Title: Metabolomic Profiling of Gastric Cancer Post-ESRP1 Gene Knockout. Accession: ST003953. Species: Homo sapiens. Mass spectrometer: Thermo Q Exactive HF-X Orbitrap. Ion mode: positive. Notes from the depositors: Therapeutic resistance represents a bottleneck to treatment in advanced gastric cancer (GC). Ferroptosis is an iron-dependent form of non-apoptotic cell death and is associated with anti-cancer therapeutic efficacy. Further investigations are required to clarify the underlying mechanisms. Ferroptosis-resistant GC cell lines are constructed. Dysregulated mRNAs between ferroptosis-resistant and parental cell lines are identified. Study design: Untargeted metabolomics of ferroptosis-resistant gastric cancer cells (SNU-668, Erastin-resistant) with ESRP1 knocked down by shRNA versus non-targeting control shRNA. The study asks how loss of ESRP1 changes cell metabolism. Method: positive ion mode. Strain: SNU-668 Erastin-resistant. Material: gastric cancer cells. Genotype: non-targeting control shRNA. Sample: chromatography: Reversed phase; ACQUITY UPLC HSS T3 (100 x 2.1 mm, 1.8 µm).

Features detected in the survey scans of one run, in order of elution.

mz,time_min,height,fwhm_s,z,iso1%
646.6253,4.69,1.1e6,19,-,-
730.1283,4.69,1.1e6,3,-,-
792.0754,4.70,1.1e6,4,-,-
132.1018,4.71,8.3e6,21,-,-
790.2412,4.71,1.3e6,9,-,-
730.3780,4.71,8.8e5,3,-,-
361.2187,4.72,7.1e6,14,1,20
511.3261,4.72,1.5e6,2,-,-
177.0908,4.72,1.5e6,179,-,-
136.0009,4.72,1.2e6,117,-,-
507.7731,4.72,9.0e5,5,-,-
592.9322,4.72,8.9e5,10,-,-
384.2945,4.72,8.1e5,15,-,-
130.0862,4.73,1.2e6,147,-,-
181.1068,4.73,1.1e6,14,-,-
94.0282,4.73,9.8e5,11,-,-
357.2666,4.74,1.2e6,15,-,-
94.0654,4.74,1.1e6,22,-,-
646.7689,4.74,1.1e6,4,-,-
340.2404,4.74,1.0e6,13,-,-
594.4333,4.74,9.6e5,4,-,-
104.0610,4.75,2.4e6,5,-,-
92.0432,4.75,8.4e5,11,-,-
646.4826,4.76,1.2e6,3,-,-
88.1125,4.76,9.1e6,6,-,-
282.2785,4.76,8.4e6,56,-,-
377.1928,4.76,1.4e6,9,-,-
79.0547,4.76,8.6e5,51,-,-
339.2369,4.77,5.3e6,14,-,-
559.3434,4.77,2.7e6,3,-,-
533.3391,4.77,1.5e6,2,-,-
291.1599,4.77,1.1e6,2,-,-
565.7973,4.77,8.7e5,8,-,-
709.9335,4.77,8.1e5,4,-,-
356.2633,4.78,6.7e6,15,-,-
204.1050,4.79,5.4e6,5,1,11
102.0222,4.79,3.1e6,157,-,-
170.0627,4.79,1.7e6,3,-,-
94.0287,4.79,9.8e5,4,-,-
167.0894,4.79,8.3e5,20,-,-
